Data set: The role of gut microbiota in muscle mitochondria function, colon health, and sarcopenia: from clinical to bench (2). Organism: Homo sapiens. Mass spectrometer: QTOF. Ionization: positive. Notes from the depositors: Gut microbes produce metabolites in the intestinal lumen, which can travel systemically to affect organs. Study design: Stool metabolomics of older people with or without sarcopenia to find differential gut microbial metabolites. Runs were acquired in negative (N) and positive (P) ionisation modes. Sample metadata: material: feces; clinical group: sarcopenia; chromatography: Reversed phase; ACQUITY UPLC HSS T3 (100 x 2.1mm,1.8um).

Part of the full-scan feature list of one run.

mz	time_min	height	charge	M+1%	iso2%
107.1	3.10	3.0e2	-	-	-
137.1	3.10	2.8e2	-	-	-
391.3	3.10	2.8e2	-	-	-
258.1	3.11	1.6e3	-	-	-
187.2	3.11	9.1e2	-	-	-
226.1	3.11	6.8e2	-	-	-
344.2	3.11	1.2e3	1	34	-
479.2	3.11	9.3e2	-	-	-
211.1	3.11	6.2e2	-	-	-
141.1	3.11	4.5e2	-	-	-
91.0	3.11	4.0e2	-	-	-
138.1	3.11	3.9e2	-	-	-
70.0	3.11	3.4e2	-	-	-
137.1	3.11	3.1e2	-	-	-
130.1	3.12	9.4e2	-	-	-
204.1	3.12	6.4e2	-	-	-
169.1	3.12	4.2e2	-	-	-
77.0	3.12	3.8e2	-	-	-
70.1	3.12	2.7e2	-	-	-
613.3	3.13	1.3e3	-	-	-
191.1	3.13	1.1e3	-	-	-
118.1	3.13	5.6e2	-	-	-
255.1	3.14	1.9e3	-	-	-
188.1	3.14	1.3e3	-	-	-
241.1	3.14	1.0e3	-	-	-
167.1	3.14	9.8e2	-	-	-
210.1	3.14	9.0e2	-	-	-
238.1	3.14	7.3e2	-	-	-
264.1	3.14	7.2e2	-	-	-
269.1	3.14	6.0e2	-	-	-
200.1	3.14	4.7e2	-	-	-
127.1	3.14	3.8e2	-	-	-
177.9	3.14	3.6e2	-	-	-
336.2	3.14	3.2e2	-	-	-
271.1	3.14	3.1e2	-	-	-
365.2	3.14	2.9e2	-	-	-
308.2	3.15	1.2e3	-	-	-
387.2	3.15	6.8e2	-	-	-
238.1	3.15	6.4e2	-	-	-
316.2	3.15	4.2e2	-	-	-
137.0	3.15	3.1e2	-	-	-
215.2	3.16	2.1e3	-	-	-
159.0	3.16	1.4e3	-	-	-
209.1	3.16	8.3e2	-	-	-
441.3	3.16	6.0e2	-	-	-
215.1	3.16	5.4e2	-	-	-
330.2	3.16	3.9e2	-	-	-
312.2	3.16	3.6e2	-	-	-
299.2	3.16	3.1e2	-	-	-
271.2	3.16	2.5e2	-	-	-
525.3	3.16	2.1e3	1	22	-
356.2	3.16	2.1e3	1	35	-
185.1	3.16	1.5e3	-	-	-
309.1	3.16	1.2e3	-	-	-
377.1	3.16	1.2e3	-	-	-
230.1	3.16	8.7e2	-	-	-
244.1	3.16	8.6e2	-	-	-
113.1	3.16	5.3e2	-	-	-
252.1	3.16	4.3e2	-	-	-
93.1	3.16	3.8e2	-	-	-
307.1	3.16	3.0e2	-	-	-
263.0	3.16	2.5e2	-	-	-
231.1	3.17	1.7e3	1	17	-
158.1	3.17	1.0e3	-	-	-
331.1	3.17	4.2e2	-	-	-
234.1	3.17	3.1e2	-	-	-
444.2	3.18	1.2e3	-	-	-
72.0	3.18	3.4e2	-	-	-
149.1	3.18	3.0e2	-	-	-
266.2	3.19	1.4e3	-	-	-
183.1	3.19	8.2e2	-	-	-
222.1	3.19	3.7e2	-	-	-
341.2	3.19	3.3e2	-	-	-
103.1	3.20	4.6e2	-	-	-
126.0	3.20	3.1e2	-	-	-
223.2	3.21	4.2e2	-	-	-
107.1	3.21	2.7e2	-	-	-
262.1	3.21	1.1e3	-	-	-
266.1	3.21	6.2e2	-	-	-
391.2	3.22	1.5e3	1	27	-
256.1	3.22	1.3e3	-	-	-
362.2	3.22	5.2e2	-	-	-
169.1	3.22	3.6e2	-	-	-
125.0	3.22	3.1e2	-	-	-
340.3	3.23	1.3e3	-	-	-
446.3	3.23	8.7e2	-	-	-
523.2	3.23	5.0e2	-	-	-
180.1	3.23	4.9e2	-	-	-
285.2	3.23	4.0e2	-	-	-
449.2	3.24	6.6e2	-	-	-
451.2	3.24	6.4e2	-	-	-
345.2	3.24	5.7e2	-	-	-
322.2	3.24	4.4e2	-	-	-
253.1	3.24	4.4e2	-	-	-
611.3	3.24	3.6e2	-	-	-
281.1	3.24	3.3e2	-	-	-
453.2	3.25	2.1e3	1	19	-
145.1	3.25	1.8e3	-	-	-
415.3	3.25	1.4e3	-	-	-
323.2	3.25	3.8e2	-	-	-
127.1	3.25	3.7e2	-	-	-
238.1	3.25	3.4e2	-	-	-
321.2	3.25	3.2e2	-	-	-
182.1	3.26	7.5e2	-	-	-
128.1	3.26	4.3e2	-	-	-
155.1	3.26	3.7e2	-	-	-
335.2	3.26	3.4e2	-	-	-
657.3	3.26	2.9e2	-	-	-
295.2	3.26	2.8e2	-	-	-
285.2	3.26	7.3e2	-	-	-
184.2	3.26	4.3e2	-	-	-
196.1	3.26	3.8e2	-	-	-
279.1	3.26	3.1e2	-	-	-
93.1	3.26	3.1e2	-	-	-
167.1	3.27	1.2e3	-	-	-
258.2	3.27	1.2e3	-	-	-
301.2	3.27	7.9e2	-	-	-
165.1	3.27	7.4e2	-	-	-
192.1	3.27	6.2e2	-	-	-
330.2	3.27	6.0e2	-	-	-
334.1	3.27	5.2e2	-	-	-
339.2	3.27	3.5e2	-	-	-
266.2	3.27	3.2e2	-	-	-
493.2	3.27	3.1e2	-	-	-
237.1	3.28	1.9e3	-	-	-
273.2	3.28	4.3e2	-	-	-
274.2	3.29	1.9e3	-	-	-
209.1	3.29	1.2e3	-	-	-
282.2	3.29	5.9e2	-	-	-
181.1	3.30	1.1e3	-	-	-
94.0	3.31	4.1e2	-	-	-
250.2	3.31	7.6e2	-	-	-
224.1	3.33	4.2e2	-	-	-
110.1	3.34	8.8e2	-	-	-
537.2	3.34	5.6e2	-	-	-
375.2	3.36	1.6e3	-	-	-
254.1	3.36	7.8e2	-	-	-
342.2	3.37	1.2e3	-	-	-
347.1	3.37	6.4e2	-	-	-
346.2	3.37	4.4e2	-	-	-
297.1	3.37	4.4e2	-	-	-
81.1	3.37	3.3e2	-	-	-
371.2	3.37	3.3e2	-	-	-
497.2	3.39	2.1e3	1	23	-
459.3	3.39	9.1e2	-	-	-
490.3	3.39	5.4e2	-	-	-
495.2	3.39	4.1e2	-	-	-
194.1	3.39	3.0e2	-	-	-
253.2	3.39	2.9e2	-	-	-
177.9	3.40	3.5e2	-	-	-
158.0	3.40	2.7e2	-	-	-
444.2	3.41	7.6e2	-	-	-
280.2	3.41	3.3e2	-	-	-
191.0	3.41	2.8e2	-	-	-
523.2	3.41	5.7e2	-	-	-
266.1	3.42	4.0e2	-	-	-
131.9	3.42	3.5e2	-	-	-
183.1	3.43	1.4e3	-	-	-
325.2	3.43	3.6e2	-	-	-
251.1	3.43	3.6e2	-	-	-
314.2	3.44	1.5e3	-	-	-
258.2	3.44	4.2e2	-	-	-
230.2	3.44	3.9e2	-	-	-
295.1	3.44	3.2e2	-	-	-
316.2	3.45	8.5e2	-	-	-
281.1	3.45	5.5e2	-	-	-
81.1	3.45	4.5e2	-	-	-
87.1	3.45	4.2e2	-	-	-
353.2	3.45	3.9e2	-	-	-
320.2	3.45	3.5e2	-	-	-
232.2	3.46	2.3e3	-	-	-
319.2	3.46	5.1e2	-	-	-
342.2	3.46	3.4e2	-	-	-
279.2	3.46	1.1e3	-	-	-
184.1	3.46	7.8e2	-	-	-
581.3	3.46	7.8e2	-	-	-
162.1	3.46	4.5e2	-	-	-
293.1	3.46	4.2e2	-	-	-
141.0	3.46	4.2e2	-	-	-
70.0	3.46	3.1e2	-	-	-
165.1	3.47	7.8e2	-	-	-
330.2	3.47	6.2e2	-	-	-
493.2	3.47	4.2e2	-	-	-
353.2	3.47	3.8e2	-	-	-
516.3	3.47	3.5e2	-	-	-
126.0	3.47	3.4e2	-	-	-
249.1	3.47	2.9e2	-	-	-
263.0	3.47	2.7e2	-	-	-
335.2	3.48	4.4e2	-	-	-
293.1	3.48	2.9e2	-	-	-
269.1	3.49	1.2e3	-	-	-
362.2	3.49	7.9e2	-	-	-
283.1	3.49	6.4e2	-	-	-
317.2	3.49	5.7e2	-	-	-
185.1	3.50	1.0e3	-	-	-
211.1	3.50	6.2e2	-	-	-
347.2	3.50	4.7e2	-	-	-
81.1	3.50	4.2e2	-	-	-
53.0	3.50	3.3e2	-	-	-
261.2	3.51	8.0e2	-	-	-
